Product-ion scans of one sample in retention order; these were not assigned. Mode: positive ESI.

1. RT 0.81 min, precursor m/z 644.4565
230.2482=100, 450.3025=20, 59.0624=5
392.2570=4, 627.4281=3, 87.0461=2
231.1796=2, 230.2878=2, 627.4582=1
57.0729=1

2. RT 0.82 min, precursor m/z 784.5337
376.2594=100, 393.2858=52, 392.2556=31
784.5309=15, 767.5102=9, 370.2960=7
374.2438=3, 409.2780=3, 308.2005=2
394.2693=1

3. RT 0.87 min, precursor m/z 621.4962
230.2470=100, 621.4941=79, 478.3182=18
434.2644=11, 392.2524=7, 478.3366=5
568.3145=5, 586.3362=4, 361.2750=3
457.1470=2

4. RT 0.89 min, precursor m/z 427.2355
427.2394=100, 59.0631=35, 232.9900=34
410.2133=14, 367.2498=10, 322.9755=7
116.9677=1

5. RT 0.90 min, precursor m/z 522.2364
449.1493=100, 393.0866=40, 337.0245=14
522.2386=12, 505.2152=6, 260.9936=5
466.1692=2, 385.1640=2

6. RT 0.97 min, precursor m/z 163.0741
105.0344=100, 163.0749=81, 77.0398=61
51.0274=8, 53.0416=5, 79.0564=3
50.0199=3, 105.0669=2

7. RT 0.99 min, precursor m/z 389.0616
195.0370=100, 116.9681=30, 371.0521=22
134.9774=7, 389.0619=5, 329.0060=4
152.9918=2, 355.2128=2, 177.0250=1

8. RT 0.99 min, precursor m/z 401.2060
59.0631=100, 401.2068=68, 340.9645=6
296.9598=4, 289.0671=4, 314.9688=3
338.9569=2, 233.1194=1

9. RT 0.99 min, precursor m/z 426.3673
426.3652=100, 285.2483=53, 59.0608=34
313.1605=30, 408.3113=23, 409.3229=5
95.0854=2

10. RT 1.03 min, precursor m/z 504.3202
407.3346=100, 424.3659=82, 478.3224=50
434.2595=21, 354.9809=19, 504.3253=17
449.2847=16, 239.1476=11, 133.0871=10
89.0611=8

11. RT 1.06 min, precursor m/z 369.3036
278.0939=100, 351.2881=89, 193.0658=52
352.1676=39, 274.2834=34, 275.2796=31
334.2974=30, 333.2763=30, 352.1475=23
327.0800=22

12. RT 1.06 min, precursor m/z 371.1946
59.0627=100, 268.2635=49, 371.1973=40
195.0354=9, 353.2996=6, 116.9684=4
335.2894=4, 292.9988=3, 353.2797=3
329.0009=2

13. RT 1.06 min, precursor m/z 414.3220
263.1317=100, 397.2039=77, 396.2328=31
353.9466=18, 294.0143=16, 234.0004=9
354.0634=7, 329.1693=7, 123.1167=6
232.9792=6

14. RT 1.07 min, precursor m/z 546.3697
546.3751=100, 529.3406=24, 221.1391=14
529.3276=14, 133.0882=12, 537.8505=11
383.1516=9, 361.2787=9, 191.1101=8
121.0650=8

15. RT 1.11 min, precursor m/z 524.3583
524.3583=100, 515.8458=80, 452.7745=16
89.0611=15, 507.2351=14, 133.0861=13
395.1096=7, 195.0323=7, 177.1106=7
165.0913=6

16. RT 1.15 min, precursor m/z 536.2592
519.2386=100, 105.0713=34, 399.1759=33
279.1254=27, 536.2521=22, 133.0635=18
449.1443=14, 299.0579=8, 519.1273=7
281.0419=6

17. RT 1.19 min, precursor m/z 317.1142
317.1150=100, 256.9657=33, 282.2475=12
154.9352=10, 300.2569=10, 274.9782=8
214.9636=6, 196.9230=4, 196.9596=3
98.9760=1

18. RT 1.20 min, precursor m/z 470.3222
470.3264=100, 411.2497=76, 411.2711=23
411.2235=6, 367.2755=6

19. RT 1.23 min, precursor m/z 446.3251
446.3252=100, 387.2514=75, 356.1555=15
413.2223=10, 179.0992=9, 429.3181=7
59.0607=4, 135.0791=3, 59.0738=2
316.1760=1

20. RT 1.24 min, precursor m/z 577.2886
577.2954=100, 456.9453=13, 59.0628=12
490.1957=9, 560.3949=7, 517.3129=7
133.0882=3, 121.0637=2, 470.2286=2
195.0311=1

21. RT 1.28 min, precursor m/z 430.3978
430.3923=100, 59.0623=58, 371.2751=30
85.0295=23, 333.3025=15, 413.3106=10
413.2848=10, 123.1187=8

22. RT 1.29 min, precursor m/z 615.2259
573.1763=100, 495.1351=36, 455.1049=33
615.2253=25, 377.0580=18, 573.2076=17
494.1552=2, 119.0890=2, 337.0166=2
119.1098=1

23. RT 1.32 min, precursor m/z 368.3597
368.3644=100, 325.3232=46, 351.2116=32
351.2843=31, 282.2700=23, 333.2148=17
333.2831=17, 149.0218=16, 333.2739=15
307.9851=14

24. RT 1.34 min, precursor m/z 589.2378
589.2395=100, 59.0639=13, 195.0382=6
486.9315=3, 395.0767=3, 395.3298=2
217.1032=1, 526.8778=1, 464.8976=1

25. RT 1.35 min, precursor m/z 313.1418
149.0234=100, 91.0555=87, 119.0868=23
205.0876=19, 313.1459=14, 118.0863=13
227.1667=9, 222.7827=9, 192.9537=8
104.9564=8

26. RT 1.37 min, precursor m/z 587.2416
587.2406=100, 59.0620=12, 420.9186=3
482.9518=2, 59.0755=2, 195.0413=1

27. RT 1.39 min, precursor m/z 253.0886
195.0358=100, 116.9678=83, 59.0631=38
253.0901=14, 134.9774=7, 88.9362=4
114.9528=3, 152.9822=1, 92.9302=1
180.1080=1

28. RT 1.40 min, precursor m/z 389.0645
195.0352=100, 116.9683=34, 371.0532=17
389.0623=7, 134.9774=7, 223.0628=3
281.0486=3, 207.0345=3, 152.9886=3
297.0852=2

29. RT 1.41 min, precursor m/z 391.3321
391.3303=100, 318.2430=39, 149.0230=15
225.0550=10, 195.0303=6, 197.0362=4
123.1158=4, 167.0345=3, 207.0287=3
374.2379=3

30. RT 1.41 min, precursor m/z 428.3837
428.3875=100, 59.0622=72, 411.2951=59
392.3209=54, 267.1644=50, 285.1753=43
345.2016=27, 271.1513=24, 393.3629=22
322.3133=19

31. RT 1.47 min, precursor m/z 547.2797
547.2802=100, 59.0623=17, 529.3740=9
383.1445=5, 530.3770=5, 427.0193=4
404.2380=3, 184.0725=3, 291.2291=3
335.2576=2

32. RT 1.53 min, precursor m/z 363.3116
363.3098=100, 195.1251=18, 242.9843=16
198.9805=16, 259.0325=15, 260.9925=13
59.0621=13, 346.0193=13, 216.9921=12
302.9626=9

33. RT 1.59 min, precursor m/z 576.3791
496.4240=100, 479.3985=66, 518.3273=44
459.2489=13, 285.2827=8, 283.1800=5
285.2742=5, 89.0612=4, 518.2867=3
177.1106=3

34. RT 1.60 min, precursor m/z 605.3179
217.0160=100, 411.0511=66, 545.3542=21
217.1044=18, 588.4056=18, 361.8689=14
59.0628=13, 547.3428=13, 518.3285=12
481.2061=12

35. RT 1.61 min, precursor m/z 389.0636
195.0361=100, 116.9684=34, 371.0547=21
389.0651=6, 134.9790=4, 152.9887=3
329.0050=2

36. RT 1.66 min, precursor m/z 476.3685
476.3719=100, 433.2308=29, 313.2793=7
415.2249=6, 85.0302=3, 195.0084=2
144.1005=2, 251.0457=1, 195.0393=1
252.0524=1

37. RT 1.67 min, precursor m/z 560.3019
560.3082=100, 439.1909=28, 501.2350=23
500.2461=22, 457.1955=8, 518.2565=3
445.2067=2, 543.3998=2, 162.9574=2
543.3844=2

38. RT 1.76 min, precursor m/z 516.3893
516.3857=100, 499.3590=39, 359.2069=11
456.3214=8, 457.2627=6, 165.0932=6
305.2511=5, 349.2731=4, 133.0855=4
327.2877=3

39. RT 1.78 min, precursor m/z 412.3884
59.0633=100, 412.3872=97, 311.0109=10
218.0225=9, 352.0457=5, 217.0165=5
100.1121=3, 250.9999=2, 232.9784=2
147.1117=2

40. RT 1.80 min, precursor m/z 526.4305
526.4269=100, 327.2014=42, 509.4042=31
341.3020=12, 133.0872=10, 468.3217=8
508.2957=8, 177.1147=7, 508.3657=6
221.1406=6

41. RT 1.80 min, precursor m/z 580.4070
522.3549=100, 184.0728=14, 580.4079=11
504.3434=7, 518.2541=4, 457.2013=4
104.1076=3, 475.2108=2

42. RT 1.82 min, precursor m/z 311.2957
311.2961=100, 294.2004=79, 232.9892=22
148.8895=22, 251.1517=17, 135.0458=16
233.2271=11, 221.1192=5

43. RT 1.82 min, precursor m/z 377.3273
256.9658=100, 274.9702=16, 340.7728=12
316.9963=11, 214.9577=8, 195.1231=7
123.1130=6, 98.9785=6, 317.0233=5
116.9717=5

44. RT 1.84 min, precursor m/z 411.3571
411.3563=100, 217.0174=86, 59.0631=41
149.0238=6, 353.3524=5, 394.2158=3
175.0169=3, 150.0246=3, 355.2065=3
84.0808=3

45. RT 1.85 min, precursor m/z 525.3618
525.3618=100, 464.2224=28, 507.3542=15
339.2881=12, 463.2260=7, 464.9895=6
185.0713=5, 167.9821=5, 340.2932=5
184.0741=5

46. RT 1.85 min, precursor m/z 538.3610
480.3417=100, 538.3587=46, 339.2880=16
184.0731=9, 518.2527=4, 59.0625=4
532.3517=4, 104.1091=3, 344.2051=3
457.1932=3

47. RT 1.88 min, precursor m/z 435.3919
435.3922=100, 362.3058=18, 169.0268=10
195.0367=10, 314.9869=8, 59.0634=8
296.2553=6, 253.0860=6, 123.1185=5
113.0014=4

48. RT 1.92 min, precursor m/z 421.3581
256.9959=100, 386.3091=98, 320.1934=89
275.0124=83, 237.2260=58, 348.2950=47
59.0692=38, 257.0186=20, 59.0784=19
214.9529=18

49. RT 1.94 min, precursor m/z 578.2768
518.2557=100, 457.2006=88, 475.2131=37
548.2546=7, 517.1726=6, 321.2068=4
578.2695=4, 475.2467=3, 192.9681=3
536.2838=3

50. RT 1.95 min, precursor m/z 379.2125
319.1991=100, 337.2042=32, 214.9545=26
256.9619=13, 217.0168=9, 258.9492=8
293.0185=7, 239.0918=6, 342.2862=6
149.0259=6

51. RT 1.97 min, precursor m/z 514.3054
514.3051=100, 483.7818=73, 475.2138=33
184.0688=29, 186.0766=28, 462.9611=28
457.2157=28, 195.0363=24, 329.1927=16
492.3593=14

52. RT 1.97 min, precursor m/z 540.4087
482.3554=100, 480.2410=18, 104.1078=15
477.2435=8, 327.2130=7, 523.3979=6
482.2605=4, 133.0860=2

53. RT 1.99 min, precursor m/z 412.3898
412.3906=100, 59.0626=81, 218.0215=3
250.9872=2, 271.9305=2, 353.1935=2
232.9814=2, 293.0071=2, 149.0257=2
217.0143=2

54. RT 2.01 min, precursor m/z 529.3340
529.3298=100, 492.3402=16, 470.2706=10
104.1079=9, 445.1985=4, 327.2895=4
490.7823=3, 469.2685=3, 499.7911=3
195.0355=2

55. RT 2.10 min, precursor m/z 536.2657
476.2425=100, 415.1960=71, 536.2684=44
433.2039=27, 281.0478=18, 184.0714=11
451.2205=10, 503.1014=9, 161.9599=9
415.0354=8

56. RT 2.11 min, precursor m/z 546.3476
195.0354=100, 546.3457=48, 443.2370=18
116.9685=11, 486.2820=10, 425.2346=4
487.2626=3, 461.2464=3, 152.9899=2
387.2191=2

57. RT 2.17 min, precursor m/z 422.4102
422.4086=100, 379.3663=45, 336.3221=19
70.0674=12, 334.3086=8, 365.3537=8
195.0344=4, 255.2367=2, 322.3039=2
98.0972=1

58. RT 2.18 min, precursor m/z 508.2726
508.2784=100, 447.2254=58, 167.9777=9
367.2853=8, 184.0727=5, 195.0391=4
217.0201=4, 491.2894=4, 104.1073=3
124.9384=2

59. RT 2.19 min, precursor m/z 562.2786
502.2575=100, 441.2077=88, 562.2806=30
459.2166=29, 161.9607=3, 520.2593=2
503.2490=2, 235.9979=1, 379.2647=1
179.9722=1

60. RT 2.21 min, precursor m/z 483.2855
483.2885=100, 459.2131=84, 346.9580=28
441.2140=26, 464.3076=20, 192.9549=20
466.3687=11, 292.2955=10, 310.3104=9
292.3096=9

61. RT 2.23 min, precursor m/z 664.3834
647.3550=100, 664.3851=89, 535.2314=25
606.2383=12, 517.2231=9, 568.3009=8
527.2924=7, 603.2179=7, 265.1031=6
647.3984=5

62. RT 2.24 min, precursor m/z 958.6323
428.3734=100, 486.2856=29, 905.4933=17
487.2965=11, 642.2739=11, 904.4849=8
881.5550=8, 487.3116=8, 486.3037=8
464.3111=7

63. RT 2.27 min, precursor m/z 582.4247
524.3694=100, 184.0732=26, 582.4285=14
506.3619=4, 104.1072=2, 180.0741=2
341.3018=2, 522.2386=2, 522.3765=2

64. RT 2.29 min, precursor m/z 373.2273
295.1931=100, 313.2031=46, 355.2220=33
373.2285=32, 338.2789=32, 246.2288=22
264.2359=19, 356.1163=15, 356.2055=9
200.1785=9

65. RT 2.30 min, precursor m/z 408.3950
408.3949=100, 320.2923=30, 391.3691=25
334.3117=5, 195.1266=4, 391.3201=3
391.3420=3, 112.1151=3, 149.0209=3
301.2026=2

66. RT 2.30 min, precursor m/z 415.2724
295.1937=100, 313.2056=40, 355.2168=17
331.2156=5, 373.2298=3, 303.0842=2
98.9773=2, 373.2675=1, 295.0073=1
373.2192=1

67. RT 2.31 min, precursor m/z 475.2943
295.1948=100, 355.2162=48, 313.2057=48
373.2295=16, 415.2349=12, 331.2175=4
307.1124=3, 98.9767=3, 363.1753=3
419.2295=2

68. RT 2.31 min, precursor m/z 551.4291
295.1945=100, 551.4315=93, 313.2070=40
491.2238=11, 184.0731=11, 294.2576=7
195.0402=6, 411.1793=5, 196.0388=4
295.0025=4

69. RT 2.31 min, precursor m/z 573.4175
573.4210=100, 453.1858=92, 471.1949=44
195.0354=21, 471.1751=11, 317.1893=11
511.1893=9, 513.2184=6, 256.9592=6
116.9657=6

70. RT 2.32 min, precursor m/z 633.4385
573.4117=100, 616.1700=52, 471.1909=25
377.1957=24, 591.4274=18, 453.1769=12
513.1954=5, 556.1639=5, 498.1512=4
395.2112=2

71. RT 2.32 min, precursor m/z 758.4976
758.4939=100, 502.2550=46, 459.2173=40
502.2726=32, 441.1982=30, 441.9801=26
503.1120=24, 698.2665=22, 341.0126=21
441.2166=17

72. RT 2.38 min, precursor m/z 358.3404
341.0944=100, 59.0629=34, 358.3359=12
341.2441=9, 247.0498=7, 256.9630=7
196.9207=6, 152.0625=5, 167.0880=3
255.1248=3

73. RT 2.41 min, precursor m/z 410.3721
149.0229=100, 59.0635=58, 322.3074=29
393.3857=27, 336.3281=22, 393.2420=17
393.3112=14, 393.2247=13, 115.0754=12
328.2457=11

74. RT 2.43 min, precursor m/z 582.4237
524.3687=100, 582.4216=12, 184.0739=10
506.3598=6, 520.2721=4, 104.1080=3
341.3070=1

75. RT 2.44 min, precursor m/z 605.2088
217.0175=100, 411.0486=79, 605.2116=37
59.0625=4, 545.2141=2

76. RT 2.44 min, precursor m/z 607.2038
607.2126=100, 607.2005=52, 217.0214=22
376.3125=20, 59.0659=19, 412.2851=13
218.0129=12, 308.2705=11, 195.0363=11
503.2147=11

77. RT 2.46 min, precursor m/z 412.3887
376.3197=100, 412.3895=38, 59.0631=14
217.0177=13, 218.0216=10, 395.2778=2
293.0008=2, 395.2398=2, 395.3282=1

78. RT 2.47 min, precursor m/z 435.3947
435.3954=100, 218.1557=71, 362.3069=22
314.9875=17, 123.1180=8, 390.3072=6
375.0093=5, 296.2501=4, 321.2292=3
195.0365=3

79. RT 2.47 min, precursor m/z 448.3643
448.3633=100, 59.0633=67, 195.0354=15
253.0893=10, 196.0382=8, 254.0910=6
372.0654=6, 388.2493=4, 116.9670=4
406.2581=2

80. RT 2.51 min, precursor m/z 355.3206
338.3401=100, 310.3102=51, 295.1978=49
338.3091=32, 299.1632=22, 59.0624=19
255.1381=19, 83.0881=17, 320.3047=16
57.0738=15

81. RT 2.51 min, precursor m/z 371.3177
371.3175=100, 195.0351=100, 59.0629=65
116.9677=48, 329.0040=24, 354.3403=18
129.0542=16, 310.9922=14, 232.9829=10
353.0373=10

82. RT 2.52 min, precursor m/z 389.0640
195.0362=100, 116.9676=31, 371.0537=21
389.0654=8, 134.9790=4, 152.9874=2
329.0087=1

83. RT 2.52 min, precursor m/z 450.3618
195.0351=100, 450.3631=20, 59.0621=15
116.9670=15, 397.3103=13, 433.3456=9
256.3017=8, 433.1987=6, 134.9773=5
390.1140=5

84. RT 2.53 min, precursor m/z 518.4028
483.3667=100, 227.1299=24, 313.2711=24
245.1389=17, 307.2625=17, 501.3744=11
195.0335=8, 199.1326=7, 171.0998=5
313.2872=4

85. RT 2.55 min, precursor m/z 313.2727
91.0546=100, 149.0234=98, 253.2201=65
271.2239=46, 313.2719=25, 205.0855=23
83.0896=12, 295.1699=9, 59.0646=8
97.1053=8

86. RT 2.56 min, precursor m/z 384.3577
59.0628=100, 367.3678=56, 296.2960=55
310.3093=32, 349.3087=13, 112.1114=7
367.2963=6, 84.0828=3, 367.2136=3
367.3261=3

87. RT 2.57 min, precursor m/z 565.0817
371.0546=100, 195.0376=30, 329.0111=15
353.0496=8, 116.9715=5, 529.4151=4
311.0027=4, 159.0104=3, 268.9478=3

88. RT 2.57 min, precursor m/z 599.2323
557.1819=100, 599.2341=29, 479.1353=16
119.0844=8, 459.2045=6, 226.9842=5
395.2508=5, 341.1210=4, 91.0535=3
557.2203=3

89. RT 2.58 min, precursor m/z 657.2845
657.2805=100, 640.3126=67, 583.2488=24
584.2432=20, 59.0634=15, 639.2993=15
581.2283=14, 528.1888=11, 637.3015=9
527.1801=5

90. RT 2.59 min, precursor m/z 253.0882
195.0365=100, 116.9675=62, 59.0629=37
253.0899=14, 134.9786=7, 152.9884=3
88.9382=2, 114.9503=2

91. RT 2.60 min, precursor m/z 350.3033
350.3085=100, 333.2870=20, 151.0937=11
151.1046=8, 333.3025=4, 333.0101=4
272.9379=4

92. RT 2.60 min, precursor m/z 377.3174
377.3168=100, 256.9657=86, 274.9740=21
123.1167=10, 316.9857=9, 336.1797=6
98.9773=6, 195.0339=5, 214.9573=4
317.0075=3

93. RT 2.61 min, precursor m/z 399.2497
338.9654=100, 299.1540=84, 256.9638=68
199.0694=57, 83.0874=25, 57.0722=20
354.9926=20, 174.9442=19, 216.9525=16
59.0618=12

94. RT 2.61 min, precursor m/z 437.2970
256.9642=100, 59.0620=40, 256.9824=23
316.9874=16, 274.9695=14, 336.1867=11
437.2944=6, 113.0045=3

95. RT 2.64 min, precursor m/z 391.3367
149.0238=100, 391.3312=46, 279.1585=12
167.0355=10, 81.0709=4, 195.0323=4
121.0284=4, 261.1462=4, 113.1364=4
123.1165=4

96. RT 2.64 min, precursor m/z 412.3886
412.3872=100, 59.0624=45, 218.0211=5
395.2623=4, 338.3283=4, 292.9966=3
149.0238=3, 376.3237=3, 109.1019=1
217.0189=1

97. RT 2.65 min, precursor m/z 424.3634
424.3697=100, 239.1505=60, 133.0896=57
407.2892=42, 407.3334=42, 89.0625=25
59.0624=11, 364.3521=5, 258.0040=4

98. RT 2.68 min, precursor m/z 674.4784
614.1801=100, 483.3664=26, 616.1786=22
323.1845=21, 471.2358=19, 616.1621=18
415.1867=15, 545.3058=14, 267.1149=7
527.2849=7

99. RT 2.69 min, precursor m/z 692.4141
675.3954=100, 692.4092=75, 563.2668=47
632.1808=20, 119.0874=17, 577.5422=6
133.0627=5, 295.1105=5, 429.2086=5
217.0203=3

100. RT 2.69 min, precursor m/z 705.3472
705.3434=100, 69.0470=20, 645.3245=15
663.3240=7, 687.1110=5

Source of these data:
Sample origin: Mus musculus
Material: Sciatic Nerve
Genotype: db/m control
Health: control
Method: positive ion mode
Dataset: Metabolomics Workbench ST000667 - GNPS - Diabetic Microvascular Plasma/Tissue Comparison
